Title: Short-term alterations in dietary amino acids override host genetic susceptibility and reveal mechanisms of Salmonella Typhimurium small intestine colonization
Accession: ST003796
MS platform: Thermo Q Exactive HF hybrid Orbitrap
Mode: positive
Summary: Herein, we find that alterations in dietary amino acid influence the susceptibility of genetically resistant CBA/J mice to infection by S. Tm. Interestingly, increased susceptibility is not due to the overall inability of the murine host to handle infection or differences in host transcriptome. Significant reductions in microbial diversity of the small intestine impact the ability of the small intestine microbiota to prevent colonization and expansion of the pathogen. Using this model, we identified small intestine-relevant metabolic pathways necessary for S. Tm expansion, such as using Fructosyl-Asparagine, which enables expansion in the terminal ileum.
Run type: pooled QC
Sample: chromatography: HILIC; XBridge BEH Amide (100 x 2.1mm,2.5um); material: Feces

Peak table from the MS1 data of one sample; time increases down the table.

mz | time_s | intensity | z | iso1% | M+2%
244.0928 | 303 | 1.7e6 | 1 | 10 | -
366.2024 | 303 | 6.0e5 | 1 | 17 | -
391.2004 | 303 | 5.9e5 | - | - | -
443.1160 | 303 | 5.2e5 | - | - | -
266.0747 | 303 | 3.9e5 | - | - | -
565.1767 | 305 | 2.1e6 | 1 | 26 | -
172.1081 | 305 | 2.0e6 | 1 | 10 | 8
713.4555 | 305 | 2.0e6 | 1 | 39 | 9
587.1587 | 305 | 2.0e6 | 1 | 27 | -
433.1341 | 305 | 8.8e5 | 1 | 20 | -
447.0920 | 305 | 5.8e5 | 1 | 32 | -
600.2915 | 305 | 5.3e5 | - | - | -
116.0705 | 305 | 4.9e5 | - | - | -
678.4181 | 305 | 4.3e5 | 1 | 36 | -
487.1784 | 305 | 3.5e5 | - | - | -
127.0390 | 305 | 3.4e5 | - | - | -
255.1581 | 306 | 3.9e5 | - | - | -
576.3055 | 306 | 3.1e5 | 1 | 38 | -
587.1369 | 307 | 3.6e5 | 1 | 36 | -
120.1019 | 307 | 3.4e5 | - | - | -
725.3343 | 307 | 3.1e5 | 1 | 50 | -
305.0768 | 309 | 1.7e6 | - | - | -
531.3099 | 309 | 1.2e6 | 1 | 27 | -
399.2604 | 309 | 6.8e5 | - | - | -
259.1289 | 309 | 5.5e5 | - | - | -
384.1764 | 309 | 4.1e5 | - | - | -
616.2221 | 309 | 3.9e5 | 1 | 60 | -
455.2498 | 309 | 3.1e5 | 1 | 26 | -
344.1453 | 309 | 2.8e5 | - | - | -
145.1085 | 310 | 1.6e6 | 1 | 6 | -
313.1216 | 310 | 1.1e6 | 1 | 13 | -
581.2752 | 310 | 7.2e5 | 1 | 29 | -
365.1918 | 310 | 6.6e5 | - | - | -
289.1393 | 310 | 5.2e5 | - | - | -
227.1027 | 310 | 5.0e5 | - | - | -
544.3122 | 310 | 4.9e5 | 1 | 31 | -
727.8436 | 310 | 4.9e5 | 2 | 78 | -
204.0327 | 312 | 8.3e5 | - | - | -
100.0759 | 312 | 6.9e5 | - | - | -
464.2501 | 312 | 3.8e5 | 1 | 26 | -
584.2545 | 312 | 3.8e5 | 1 | 26 | -
364.1872 | 312 | 3.3e5 | - | - | -
104.8339 | 312 | 3.1e5 | - | - | -
325.1394 | 313 | 1.0e6 | 1 | 19 | -
965.5082 | 313 | 9.7e5 | 1 | 58 | 20
635.3820 | 313 | 9.0e5 | 2 | 78 | -
116.0706 | 313 | 6.1e5 | - | - | -
402.1607 | 313 | 4.1e5 | - | - | -
345.2132 | 314 | 1.8e6 | 1 | 16 | -
461.2428 | 314 | 9.1e5 | 1 | 23 | -
183.0800 | 314 | 8.5e5 | - | - | -
318.2024 | 314 | 8.1e5 | 1 | 17 | -
679.3842 | 314 | 6.6e5 | 1 | 34 | -
516.2288 | 314 | 6.6e5 | 1 | 24 | -
407.1160 | 314 | 4.7e5 | - | - | -
294.1814 | 314 | 4.2e5 | - | - | -
374.2286 | 314 | 4.1e5 | 1 | 23 | -
599.3401 | 314 | 3.4e5 | 1 | 32 | -
308.1968 | 314 | 3.4e5 | - | - | -
280.1657 | 314 | 3.3e5 | - | - | -
276.1344 | 316 | 8.8e5 | 1 | 17 | -
609.2511 | 316 | 8.2e5 | 1 | 32 | -
426.1806 | 316 | 6.2e5 | 1 | 21 | -
435.1474 | 316 | 5.8e5 | - | - | -
841.4819 | 316 | 5.3e5 | 1 | 48 | 13
367.1952 | 316 | 5.1e5 | - | - | -
800.4879 | 316 | 4.9e5 | 1 | 45 | -
445.2657 | 316 | 4.8e5 | - | - | -
575.3189 | 316 | 4.6e5 | 1 | 32 | -
544.2604 | 316 | 3.1e5 | - | - | -
150.1126 | 316 | 3.0e5 | - | - | -
246.1086 | 316 | 3.0e5 | - | - | -
237.1234 | 318 | 2.2e6 | 1 | 9 | -
565.2980 | 318 | 1.2e6 | - | - | -
517.2772 | 318 | 1.1e6 | 1 | 29 | -
300.1918 | 318 | 9.2e5 | - | - | -
614.3874 | 318 | 7.3e5 | - | - | -
210.0373 | 318 | 6.9e5 | - | - | -
347.0949 | 318 | 6.7e5 | - | - | -
320.1634 | 318 | 6.5e5 | - | - | -
133.0992 | 318 | 6.4e5 | - | - | -
601.2969 | 318 | 6.4e5 | 1 | 38 | -
330.2023 | 318 | 6.4e5 | 1 | 18 | -
381.2108 | 318 | 6.0e5 | - | - | -
587.2812 | 318 | 5.5e5 | 1 | 25 | -
456.2076 | 318 | 5.1e5 | - | - | -
431.2861 | 318 | 4.6e5 | - | - | -
543.3499 | 318 | 4.0e5 | - | - | -
514.3239 | 318 | 3.8e5 | - | - | -
251.1367 | 318 | 3.8e5 | - | - | -
693.3621 | 318 | 3.3e5 | 1 | 43 | -
415.2550 | 318 | 3.2e5 | - | - | -
528.2845 | 318 | 3.1e5 | 1 | 55 | -
284.0989 | 319 | 2.2e6 | - | - | -
225.1210 | 319 | 1.1e6 | - | - | -
152.0568 | 319 | 1.1e6 | - | - | -
131.1179 | 319 | 9.6e5 | - | - | -
644.3942 | 319 | 9.1e5 | - | - | -
425.2369 | 319 | 9.0e5 | - | - | -
378.1872 | 319 | 7.7e5 | - | - | -
269.0743 | 319 | 6.9e5 | - | - | -
556.2770 | 319 | 6.1e5 | - | - | -
389.2392 | 319 | 5.7e5 | 1 | 16 | -
306.0809 | 319 | 5.6e5 | - | - | -
312.1917 | 319 | 5.5e5 | 1 | 25 | -
247.0926 | 319 | 5.3e5 | - | - | -
416.2294 | 319 | 5.0e5 | 1 | 27 | -
276.1442 | 319 | 4.1e5 | - | - | -
114.0914 | 319 | 3.7e5 | - | - | -
502.3234 | 319 | 3.5e5 | - | - | -
176.1283 | 319 | 3.0e5 | - | - | -
435.2968 | 319 | 2.9e5 | - | - | -
247.1766 | 319 | 2.9e5 | - | - | -
288.1918 | 320 | 2.5e6 | 1 | 17 | -
202.1187 | 320 | 1.4e6 | 1 | 8 | -
158.1177 | 320 | 1.2e6 | - | - | -
274.1761 | 320 | 1.0e6 | - | - | -
416.2505 | 320 | 7.6e5 | 1 | 16 | -
227.1391 | 320 | 7.4e5 | 1 | 10 | -
310.1738 | 320 | 6.5e5 | - | - | -
228.1708 | 320 | 6.3e5 | - | - | -
959.5207 | 320 | 6.2e5 | 1 | 55 | 15
264.1441 | 320 | 5.3e5 | - | - | -
332.2181 | 320 | 5.2e5 | 1 | 23 | -
352.1863 | 320 | 4.5e5 | - | - | -
449.2396 | 320 | 3.7e5 | - | - | -
218.0926 | 320 | 2.9e5 | - | - | -
281.1497 | 322 | 1.4e6 | 1 | 16 | -
599.3163 | 322 | 9.0e5 | - | - | -
326.1478 | 322 | 4.5e5 | - | - | -
86.9091 | 322 | 3.6e5 | - | - | -
234.0875 | 322 | 3.4e5 | - | - | -
199.1191 | 322 | 3.3e5 | - | - | -
430.2659 | 322 | 3.1e5 | - | - | -
436.2187 | 322 | 3.0e5 | - | - | -
396.2127 | 322 | 2.9e5 | - | - | -
441.2113 | 322 | 2.8e5 | - | - | -
247.1112 | 323 | 4.3e5 | - | - | -
241.0950 | 323 | 3.7e5 | - | - | -
350.1743 | 323 | 3.3e5 | - | - | -
248.1494 | 325 | 1.2e6 | - | - | -
311.1602 | 325 | 8.2e5 | 1 | 14 | -
260.0532 | 325 | 6.4e5 | - | - | -
307.1652 | 326 | 4.1e5 | 1 | 18 | -
442.2658 | 326 | 2.9e5 | 1 | 20 | -
124.9227 | 328 | 1.3e6 | - | - | -
458.7698 | 330 | 1.3e6 | - | - | -
542.7313 | 330 | 1.2e6 | - | - | -
208.8841 | 330 | 6.9e5 | - | - | -
374.8085 | 330 | 6.8e5 | - | - | -
544.7295 | 330 | 5.7e5 | - | - | -
626.6928 | 330 | 5.5e5 | - | - | -
460.7680 | 330 | 5.4e5 | - | - | -
710.6538 | 330 | 5.3e5 | - | - | -
794.6153 | 330 | 4.2e5 | - | - | -
628.6910 | 330 | 3.5e5 | - | - | -
712.6525 | 330 | 3.3e5 | - | - | -
796.6139 | 330 | 3.0e5 | - | - | -
878.5763 | 330 | 2.9e5 | - | - | -
182.0579 | 331 | 5.6e5 | - | - | -
390.1867 | 331 | 2.8e5 | - | - | -
513.2993 | 332 | 1.4e6 | 1 | 36 | -
227.9681 | 332 | 4.8e5 | - | - | -
257.0533 | 332 | 3.8e5 | - | - | -
104.0529 | 334 | 2.2e6 | - | - | -
119.0833 | 334 | 1.8e6 | - | - | -
117.7622 | 334 | 1.2e6 | 3 | 30 | -
118.4114 | 334 | 1.1e6 | - | - | -
684.3561 | 334 | 8.8e5 | 1 | 46 | -
102.0551 | 334 | 5.2e5 | - | - | -
117.7596 | 334 | 4.7e5 | - | - | -
552.2294 | 334 | 4.2e5 | - | - | -
433.2654 | 334 | 4.0e5 | - | - | -
760.2659 | 334 | 3.1e5 | - | - | -
226.1550 | 335 | 2.3e6 | 1 | 16 | -
140.0682 | 335 | 1.0e6 | - | - | -
162.1237 | 335 | 3.6e5 | - | - | -
419.2497 | 335 | 3.0e5 | - | - | -
257.1471 | 336 | 7.7e5 | - | - | -
722.3121 | 336 | 6.1e5 | 1 | 38 | -
312.1318 | 337 | 1.5e6 | - | - | -
298.1163 | 337 | 1.1e6 | - | - | -
324.1318 | 337 | 9.3e5 | - | - | -
271.1053 | 337 | 8.9e5 | - | - | -
389.2393 | 337 | 8.7e5 | 1 | 15 | -
342.1422 | 337 | 7.9e5 | - | - | -
106.0863 | 337 | 7.3e5 | - | - | -
382.2444 | 337 | 4.7e5 | - | - | -
634.2113 | 337 | 4.5e5 | - | - | -
213.1233 | 337 | 3.8e5 | - | - | -
338.1475 | 337 | 3.4e5 | - | - | -
632.2768 | 337 | 2.9e5 | - | - | -
274.1760 | 339 | 9.3e5 | - | - | -
204.1231 | 339 | 9.2e5 | - | - | -
486.2923 | 339 | 7.0e5 | - | - | -
332.2179 | 339 | 7.0e5 | - | - | -
373.2445 | 339 | 3.9e5 | - | - | -
304.1867 | 340 | 1.5e6 | - | - | -
223.1078 | 340 | 1.4e6 | - | - | -
264.1343 | 340 | 1.3e6 | - | - | -
